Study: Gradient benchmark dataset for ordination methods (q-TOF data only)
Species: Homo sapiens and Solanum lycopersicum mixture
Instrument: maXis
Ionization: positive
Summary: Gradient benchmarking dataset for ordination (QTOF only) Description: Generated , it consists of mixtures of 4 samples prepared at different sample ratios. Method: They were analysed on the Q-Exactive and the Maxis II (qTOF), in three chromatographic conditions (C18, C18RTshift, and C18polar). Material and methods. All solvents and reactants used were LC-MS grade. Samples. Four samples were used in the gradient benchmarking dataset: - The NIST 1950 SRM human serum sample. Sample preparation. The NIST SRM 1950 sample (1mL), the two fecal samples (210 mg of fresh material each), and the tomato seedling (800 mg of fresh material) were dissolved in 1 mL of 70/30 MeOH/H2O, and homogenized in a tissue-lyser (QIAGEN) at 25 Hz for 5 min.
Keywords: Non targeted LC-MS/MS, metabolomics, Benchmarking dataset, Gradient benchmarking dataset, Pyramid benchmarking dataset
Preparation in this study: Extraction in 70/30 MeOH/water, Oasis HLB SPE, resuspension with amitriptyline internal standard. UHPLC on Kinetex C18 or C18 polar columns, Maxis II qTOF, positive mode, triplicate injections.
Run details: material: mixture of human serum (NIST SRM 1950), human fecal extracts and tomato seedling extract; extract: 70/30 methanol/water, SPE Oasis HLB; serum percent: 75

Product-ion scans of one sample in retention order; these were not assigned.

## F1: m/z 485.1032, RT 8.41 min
87.105 -> 3889
121.957 -> 3846
164.132 -> 3665
208.028 -> 4116
224.061 -> 7468
225.043 -> 7648
227.037 -> 9452
287.004 -> 4524
299.064 -> 7872
300.054 -> 8550
301.057 -> 10000
302.060 -> 4614

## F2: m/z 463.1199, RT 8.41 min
149.046 -> 311
150.045 -> 154
167.054 -> 648
168.054 -> 121
207.033 -> 1379
208.030 -> 367
209.011 -> 123
209.030 -> 115
223.063 -> 4263
224.064 -> 801
225.042 -> 8706
226.043 -> 2377
227.034 -> 852
228.029 -> 145
248.065 -> 110
265.019 -> 196
266.999 -> 404
268.000 -> 189
280.999 -> 114
281.051 -> 1454
282.051 -> 484
283.034 -> 1030
284.034 -> 205
285.008 -> 1293
286.010 -> 216
287.018 -> 173
297.082 -> 224
299.061 -> 10000
300.063 -> 2515
301.058 -> 630
302.059 -> 137
303.025 -> 186
355.070 -> 707
356.072 -> 319
357.065 -> 120
359.031 -> 174

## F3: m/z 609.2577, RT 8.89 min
239.153 -> 1046
299.117 -> 1188
317.201 -> 948
459.213 -> 1199
476.213 -> 2931
477.220 -> 2778
477.263 -> 904
479.252 -> 937
485.241 -> 1395
487.235 -> 948
493.221 -> 1035
500.216 -> 937
503.245 -> 3704
505.245 -> 926
514.243 -> 1395
515.242 -> 2680
516.248 -> 1798
517.222 -> 1972
518.223 -> 1112
521.275 -> 1231
522.253 -> 959
531.237 -> 5165
532.249 -> 4055
533.244 -> 1101
549.249 -> 2877
550.257 -> 5360
551.265 -> 1656
559.176 -> 1656
559.233 -> 6323
560.219 -> 1776
563.259 -> 3039
577.246 -> 1449
578.239 -> 2320
591.262 -> 10000
592.261 -> 4458
593.259 -> 1471

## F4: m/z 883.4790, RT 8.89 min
350.180 -> 3223
353.265 -> 3113
521.402 -> 3260
623.028 -> 3076
627.253 -> 10000
659.349 -> 5299
721.444 -> 2964

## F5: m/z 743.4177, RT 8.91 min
135.113 -> 1420
184.081 -> 1377
243.098 -> 867
247.124 -> 1898
321.168 -> 1171
336.256 -> 889
465.210 -> 5085
497.313 -> 1485
519.290 -> 10000
520.291 -> 3373
581.375 -> 911
741.361 -> 1085

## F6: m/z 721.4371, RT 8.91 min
92.055 -> 581
95.081 -> 1040
97.064 -> 573
105.070 -> 512
107.083 -> 500
109.099 -> 544
119.079 -> 390
121.096 -> 711
129.068 -> 406
131.082 -> 585
135.114 -> 601
145.102 -> 699
147.076 -> 496
147.114 -> 2546
149.125 -> 504
161.098 -> 731
161.131 -> 1121
171.116 -> 808
175.146 -> 370
179.138 -> 516
189.128 -> 1576
190.131 -> 394
207.137 -> 4438
208.141 -> 776
243.214 -> 654
261.220 -> 1405
262.219 -> 390
281.174 -> 5444
282.173 -> 1344
335.258 -> 10000
336.259 -> 2120
337.266 -> 467
541.389 -> 5967
542.387 -> 2588
543.403 -> 439
718.296 -> 410

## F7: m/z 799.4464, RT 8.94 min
243.085 -> 2928
307.226 -> 3049
313.280 -> 1594
491.265 -> 10000
492.270 -> 3484
493.266 -> 1646
549.275 -> 2322
743.461 -> 1871

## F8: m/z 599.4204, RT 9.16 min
105.067 -> 256
107.085 -> 308
121.100 -> 409
123.078 -> 260
131.084 -> 334
137.100 -> 255
143.086 -> 260
145.100 -> 553
147.115 -> 506
157.100 -> 562
159.115 -> 396
161.096 -> 250
165.091 -> 288
169.102 -> 247
171.118 -> 284
175.107 -> 348
189.123 -> 339
195.116 -> 263
197.133 -> 372
203.143 -> 300
209.131 -> 390
213.118 -> 253
221.153 -> 704
233.149 -> 345
247.142 -> 236
255.172 -> 471
273.193 -> 255
299.195 -> 400
303.196 -> 502
319.194 -> 3352
320.194 -> 836
337.205 -> 10000
338.209 -> 1707
352.241 -> 486
355.216 -> 467
360.222 -> 423

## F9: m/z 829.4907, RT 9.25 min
161.131 -> 3239
171.101 -> 3601
333.199 -> 4680
341.331 -> 3280
519.298 -> 8439
551.285 -> 9118
552.284 -> 4559
566.470 -> 3319
566.548 -> 8839
567.547 -> 10000

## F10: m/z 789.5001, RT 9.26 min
95.083 -> 429
121.099 -> 456
124.997 -> 446
131.082 -> 522
133.103 -> 435
147.117 -> 462
163.114 -> 478
173.118 -> 527
184.071 -> 10000
185.077 -> 1412
217.151 -> 511
219.175 -> 1152
227.127 -> 1575
229.146 -> 766
257.191 -> 462
258.195 -> 418
275.204 -> 2020
276.199 -> 641
277.217 -> 674
335.258 -> 2026
336.257 -> 815
349.230 -> 1010
378.010 -> 440
609.444 -> 1081
627.468 -> 522

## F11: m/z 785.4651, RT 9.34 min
119.088 -> 318
134.102 -> 342
149.133 -> 397
163.093 -> 346
165.038 -> 306
172.118 -> 338
184.072 -> 10000
185.073 -> 1186
202.164 -> 326
261.231 -> 350
349.232 -> 369
469.291 -> 318
491.264 -> 2813
492.260 -> 742
507.256 -> 707
535.297 -> 1218
536.294 -> 605

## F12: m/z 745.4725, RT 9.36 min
91.053 -> 1362
95.085 -> 1003
109.098 -> 983
119.084 -> 1499
121.099 -> 2800
133.100 -> 3076
135.116 -> 1024
143.087 -> 1064
145.099 -> 1758
147.115 -> 3486
149.132 -> 1606
157.098 -> 1581
159.117 -> 1965
161.134 -> 3223
171.115 -> 2153
173.132 -> 1768
175.148 -> 1449
185.131 -> 2031
187.149 -> 1115
199.141 -> 1464
201.165 -> 1282
213.159 -> 1520
215.182 -> 1793
231.172 -> 3010
241.194 -> 2681
259.204 -> 10000
260.205 -> 1687
283.208 -> 1033
305.208 -> 1084
307.228 -> 7422
308.225 -> 1819
333.239 -> 3723
334.244 -> 1024
335.261 -> 1454
583.434 -> 7817
584.438 -> 3628

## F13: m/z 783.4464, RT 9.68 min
95.081 -> 312
125.002 -> 693
184.036 -> 381
184.072 -> 10000
185.076 -> 632
315.197 -> 848
491.262 -> 1577
492.269 -> 450
507.258 -> 831
519.303 -> 604
533.290 -> 466

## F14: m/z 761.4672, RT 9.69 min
107.084 -> 443
109.062 -> 623
111.018 -> 429
119.084 -> 448
120.089 -> 439
133.099 -> 849
135.079 -> 466
147.119 -> 365
149.130 -> 365
157.100 -> 485
175.147 -> 411
184.074 -> 10000
199.143 -> 485
203.137 -> 498
219.175 -> 8740
220.177 -> 1260
257.184 -> 388
275.149 -> 397
275.205 -> 1140
276.208 -> 498
307.227 -> 7612
308.230 -> 1703
335.254 -> 535
349.231 -> 1638
350.247 -> 692
385.192 -> 415
492.981 -> 365
581.425 -> 2488
582.423 -> 886
721.255 -> 461

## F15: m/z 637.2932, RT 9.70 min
83.047 -> 125
133.102 -> 314
139.056 -> 116
147.115 -> 1169
148.123 -> 223
159.077 -> 124
161.134 -> 124
189.163 -> 298
227.046 -> 203
231.078 -> 158
239.048 -> 361
283.114 -> 137
295.113 -> 358
336.934 -> 124
337.023 -> 4526
338.025 -> 535
393.086 -> 4409
394.086 -> 1221
411.117 -> 123
449.129 -> 123
469.117 -> 1357
470.125 -> 219
525.180 -> 4250
526.188 -> 1302
527.186 -> 208
537.254 -> 154
547.244 -> 200
552.274 -> 670
553.282 -> 267
565.234 -> 134
566.250 -> 203
579.243 -> 229
581.243 -> 10000
582.244 -> 3345
583.250 -> 465
584.255 -> 145

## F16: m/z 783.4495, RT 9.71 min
121.098 -> 480
184.072 -> 10000
213.162 -> 417
243.081 -> 600
315.195 -> 724
336.265 -> 600
491.261 -> 2903
492.261 -> 609
507.255 -> 1401
508.262 -> 849
519.307 -> 1320
520.314 -> 389
533.269 -> 1573
622.399 -> 465
695.234 -> 456
715.403 -> 691

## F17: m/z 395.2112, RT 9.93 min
115.963 -> 989
116.978 -> 1945
128.960 -> 1166
130.999 -> 2502
134.992 -> 1382
140.983 -> 1290
145.011 -> 1545
147.008 -> 1212
148.960 -> 3228
155.034 -> 1401
157.015 -> 2312
158.994 -> 1952
169.015 -> 904
170.996 -> 2607
173.009 -> 4912
174.989 -> 10000
176.989 -> 4053
179.000 -> 1068
181.047 -> 1696
184.986 -> 1231
185.009 -> 1656
186.977 -> 1113
187.003 -> 2365
189.005 -> 7520
190.007 -> 956
190.998 -> 1768
191.019 -> 1068
198.999 -> 1716
199.030 -> 1938
200.034 -> 910
201.022 -> 1794
203.021 -> 3477
209.082 -> 3013
213.043 -> 1395
313.170 -> 1617
331.177 -> 1722

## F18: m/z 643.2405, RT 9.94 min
170.044 -> 7890
197.076 -> 10000
211.131 -> 7982
221.086 -> 7343
223.092 -> 7064
521.417 -> 7799
641.406 -> 7246

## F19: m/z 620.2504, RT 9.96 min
245.936 -> 221
269.937 -> 288
287.949 -> 271
289.946 -> 466
290.927 -> 299
291.939 -> 302
311.946 -> 274
329.959 -> 307
331.954 -> 890
333.949 -> 314
349.965 -> 264
351.960 -> 872
352.944 -> 271
353.955 -> 474
354.941 -> 305
371.965 -> 244
373.964 -> 346
393.970 -> 2081
395.965 -> 353
413.977 -> 1179
415.974 -> 1466
455.988 -> 1813
457.982 -> 653
475.994 -> 2031
477.990 -> 3936
478.988 -> 333
494.003 -> 223
533.254 -> 511
540.006 -> 10000
541.010 -> 969
558.017 -> 3459
559.021 -> 251
561.249 -> 1510
562.252 -> 588
593.274 -> 719
602.022 -> 252

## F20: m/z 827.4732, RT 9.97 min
175.030 -> 2906
197.122 -> 2973
261.217 -> 2803
519.286 -> 10000
520.290 -> 7296
549.262 -> 7430
566.566 -> 4695
685.003 -> 2702

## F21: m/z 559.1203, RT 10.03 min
167.062 -> 3421
223.064 -> 8980
225.057 -> 6443
226.041 -> 6665
227.037 -> 6801
228.034 -> 3865
258.040 -> 3421
278.217 -> 3734
283.046 -> 5333
285.006 -> 7064
286.011 -> 4268
300.058 -> 8043
301.064 -> 4309
356.067 -> 4844
357.062 -> 10000
358.067 -> 3999
359.059 -> 3555

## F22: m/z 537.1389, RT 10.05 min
88.078 -> 344
149.043 -> 623
167.054 -> 773
171.117 -> 291
207.032 -> 1052
208.033 -> 429
223.063 -> 5620
224.063 -> 1251
225.042 -> 7710
226.045 -> 1216
227.037 -> 764
256.265 -> 347
266.998 -> 2151
267.994 -> 934
268.985 -> 444
281.048 -> 1381
285.009 -> 10000
286.009 -> 2612
287.010 -> 1539
297.082 -> 602
299.063 -> 8306
300.066 -> 1892
301.058 -> 646
303.019 -> 1049
311.292 -> 391
341.014 -> 435
344.979 -> 314
355.070 -> 8052
356.068 -> 2642
357.066 -> 1965
358.069 -> 397
359.029 -> 781
371.100 -> 696
372.103 -> 529
373.075 -> 896
535.273 -> 376

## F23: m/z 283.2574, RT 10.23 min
81.069 -> 1787
88.073 -> 4595
93.068 -> 6685
95.085 -> 7056
97.102 -> 2690
100.077 -> 3503
102.091 -> 2112
105.067 -> 2922
107.082 -> 4431
109.097 -> 4478
111.080 -> 5195
121.099 -> 3760
126.974 -> 2205
135.116 -> 10000
139.112 -> 5640
149.131 -> 7148
153.126 -> 2367
172.165 -> 2598
210.879 -> 2551
228.891 -> 3271
235.875 -> 1926
246.910 -> 2390
247.896 -> 1857

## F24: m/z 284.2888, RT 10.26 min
88.074 -> 5684
91.055 -> 3539
93.068 -> 2440
93.958 -> 2251
97.062 -> 2494
97.101 -> 2197
102.089 -> 4395
107.083 -> 2680
109.099 -> 2842
116.104 -> 4154
123.117 -> 3404
125.094 -> 6596
130.121 -> 3566
144.143 -> 3056
148.958 -> 2386
149.131 -> 2975
159.152 -> 2332
177.161 -> 3458
190.871 -> 2064
200.198 -> 2413
202.859 -> 4022
206.014 -> 2118
220.877 -> 3539
228.892 -> 10000
230.872 -> 3833
233.902 -> 4181
246.911 -> 3458
256.891 -> 2923
265.253 -> 2170

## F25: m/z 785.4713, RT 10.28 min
177.102 -> 178
184.073 -> 10000
185.077 -> 339
317.205 -> 260
491.265 -> 625
492.263 -> 485
535.294 -> 350
785.480 -> 3020

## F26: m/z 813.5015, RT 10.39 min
134.095 -> 588
149.009 -> 553
184.074 -> 10000
239.229 -> 494
284.809 -> 741
519.294 -> 1600
520.295 -> 500
535.293 -> 1135
704.414 -> 476
813.513 -> 9385

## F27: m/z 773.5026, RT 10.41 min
95.085 -> 985
109.102 -> 1250
117.069 -> 925
119.084 -> 1003
121.099 -> 1205
123.118 -> 1113
133.099 -> 1819
135.114 -> 1453
147.117 -> 2323
149.130 -> 852
157.102 -> 760
159.118 -> 1209
161.132 -> 1882
173.129 -> 1132
175.150 -> 847
184.070 -> 1782
185.131 -> 1232
187.145 -> 756
199.144 -> 760
217.191 -> 825
241.193 -> 2583
243.211 -> 930
259.206 -> 6753
260.211 -> 1539
261.219 -> 2125
315.229 -> 1809
333.240 -> 4846
334.243 -> 1086
335.257 -> 10000
336.260 -> 1787
337.262 -> 884
519.424 -> 1040
593.461 -> 1218
611.465 -> 7144
612.469 -> 5059
613.468 -> 1448

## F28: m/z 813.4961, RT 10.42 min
103.040 -> 462
135.076 -> 387
135.115 -> 690
173.132 -> 566
184.073 -> 10000
229.136 -> 392
243.089 -> 397
261.900 -> 382
333.247 -> 546
335.259 -> 496
497.315 -> 551
519.291 -> 5153
520.301 -> 1787
535.289 -> 4363
536.291 -> 923
588.864 -> 501
600.352 -> 576

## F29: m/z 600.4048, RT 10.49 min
119.085 -> 1091
121.102 -> 869
145.101 -> 1448
147.080 -> 964
151.075 -> 1088
157.102 -> 1272
159.114 -> 1523
163.110 -> 1155
165.090 -> 6196
169.101 -> 707
173.130 -> 744
175.110 -> 723
181.119 -> 1672
183.113 -> 784
185.132 -> 921
187.146 -> 706
190.135 -> 776
197.133 -> 698
203.142 -> 3560
207.137 -> 988
221.153 -> 10000
222.156 -> 1858
234.159 -> 1104
247.169 -> 1696
274.191 -> 701
287.200 -> 1290
299.200 -> 1423
312.207 -> 777
313.215 -> 947
325.218 -> 746
340.240 -> 2245
341.242 -> 946
352.238 -> 1166
365.245 -> 1119
427.287 -> 879
440.292 -> 1660

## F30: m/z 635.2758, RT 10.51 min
125.056 -> 687
181.123 -> 877
199.114 -> 655
203.131 -> 616
221.158 -> 814
267.120 -> 829
353.266 -> 932
375.161 -> 821
447.221 -> 1193
474.195 -> 1137
531.232 -> 924
532.234 -> 877
547.268 -> 1943
548.264 -> 1595
575.114 -> 647
575.264 -> 10000
576.284 -> 2709
577.254 -> 900
603.252 -> 616
607.293 -> 2544
608.239 -> 624
632.393 -> 679

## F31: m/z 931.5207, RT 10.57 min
243.134 -> 2035
261.225 -> 2596
347.100 -> 2672
518.012 -> 1959
653.314 -> 8318
654.324 -> 3790
655.323 -> 1984
681.345 -> 10000
682.347 -> 3484
769.472 -> 3713

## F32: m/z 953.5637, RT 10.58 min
147.114 -> 323
196.068 -> 384
351.076 -> 311
659.355 -> 558
697.310 -> 433
697.350 -> 473
699.348 -> 388
953.576 -> 10000

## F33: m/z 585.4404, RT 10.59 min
91.054 -> 2988
93.069 -> 3273
95.084 -> 4096
105.068 -> 3345
109.101 -> 8358
119.085 -> 5203
121.101 -> 4715
131.082 -> 2500
133.100 -> 7084
135.115 -> 6093
143.091 -> 2500
145.100 -> 5035
147.114 -> 7857
149.134 -> 4941
159.117 -> 6253
161.132 -> 5618
163.146 -> 2655
171.116 -> 3761
173.131 -> 10000
175.147 -> 5024
185.126 -> 3667
187.147 -> 5189
189.166 -> 3321
213.161 -> 5179
215.179 -> 4035
231.173 -> 4797
233.187 -> 4358
243.209 -> 2643
259.206 -> 3667
307.226 -> 8833
309.243 -> 3060
335.254 -> 5832
493.407 -> 6082
558.006 -> 6141
567.437 -> 3870
568.441 -> 2846

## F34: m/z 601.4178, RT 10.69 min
107.084 -> 1155
119.085 -> 2336
121.100 -> 1225
123.077 -> 831
133.100 -> 1478
145.101 -> 958
147.080 -> 1142
151.075 -> 1199
157.100 -> 805
159.115 -> 2047
161.136 -> 801
163.110 -> 1221
165.091 -> 4592
171.115 -> 1032
173.131 -> 1019
181.122 -> 1881
183.117 -> 1116
185.133 -> 1015
195.116 -> 901
197.133 -> 1282
203.142 -> 2695
207.139 -> 1636
209.133 -> 1037
212.148 -> 796
219.139 -> 805
221.153 -> 10000
222.154 -> 1710
247.168 -> 936
286.188 -> 1146
287.200 -> 1431
340.239 -> 1321
352.234 -> 927
440.295 -> 858
491.356 -> 748
520.348 -> 884
583.406 -> 735

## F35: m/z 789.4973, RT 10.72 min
81.070 -> 190
107.083 -> 253
124.999 -> 340
131.085 -> 246
173.131 -> 397
184.072 -> 10000
185.081 -> 727
186.076 -> 196
201.163 -> 271
219.175 -> 2502
220.173 -> 827
229.197 -> 265
245.231 -> 182
247.201 -> 228
247.927 -> 163
275.197 -> 988
276.205 -> 228
310.061 -> 161
335.257 -> 2986
336.256 -> 664
349.239 -> 409
609.448 -> 1088
610.455 -> 342
786.146 -> 357
786.604 -> 209
787.146 -> 1100
789.501 -> 213

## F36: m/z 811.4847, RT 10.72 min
142.010 -> 539
184.014 -> 573
184.073 -> 10000
185.076 -> 681
315.197 -> 1031
371.208 -> 707
519.296 -> 1671
520.293 -> 613
521.302 -> 667
533.269 -> 2668
534.279 -> 532
808.544 -> 977

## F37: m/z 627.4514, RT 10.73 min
97.062 -> 577
101.054 -> 504
121.098 -> 1226
133.100 -> 1160
149.951 -> 504
162.130 -> 531
219.173 -> 2810
275.202 -> 596
332.947 -> 531
333.945 -> 786
335.255 -> 2247
340.353 -> 609
517.413 -> 537
542.015 -> 983
560.010 -> 570
624.032 -> 10000
625.030 -> 3611

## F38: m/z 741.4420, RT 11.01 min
91.035 -> 451
123.044 -> 323
184.075 -> 519
277.177 -> 659
306.281 -> 731
307.237 -> 663
307.286 -> 443
337.171 -> 340
469.286 -> 579
491.262 -> 3320
492.277 -> 783
629.427 -> 420
629.452 -> 527
630.432 -> 531
741.452 -> 10000

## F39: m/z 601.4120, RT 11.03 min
119.085 -> 806
121.099 -> 1102
131.084 -> 1603
133.100 -> 1500
135.078 -> 1019
137.096 -> 1288
145.101 -> 2117
147.080 -> 1343
151.073 -> 2117
157.101 -> 1885
159.117 -> 1487
161.133 -> 1385
165.089 -> 6016
169.097 -> 1339
171.118 -> 2561
173.093 -> 848
173.131 -> 1265
183.115 -> 1797
185.130 -> 1005
187.148 -> 908
197.130 -> 1149
203.144 -> 4094
207.136 -> 806
209.130 -> 922
211.147 -> 1241
221.152 -> 10000
222.154 -> 1830
234.164 -> 898
240.188 -> 848
247.148 -> 1324
287.200 -> 1936
340.240 -> 1102
352.238 -> 1492
440.293 -> 1042
521.365 -> 903
601.421 -> 1260

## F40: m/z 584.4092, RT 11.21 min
105.067 -> 533
119.084 -> 1013
121.100 -> 641
133.104 -> 745
137.094 -> 570
145.095 -> 1080
151.071 -> 615
157.100 -> 2433
158.109 -> 764
159.114 -> 1409
165.089 -> 1256
171.116 -> 1025
173.137 -> 577
174.143 -> 619
175.145 -> 648
183.116 -> 641
185.131 -> 1293
191.113 -> 570
197.133 -> 659
199.145 -> 600
203.140 -> 1222
208.138 -> 689
211.153 -> 745
221.154 -> 2164
223.148 -> 1472
271.143 -> 901
287.200 -> 645
299.139 -> 10000
300.145 -> 2422
325.217 -> 827
352.239 -> 1968
365.245 -> 1058
491.300 -> 574
491.351 -> 715
504.362 -> 1278
558.014 -> 2030
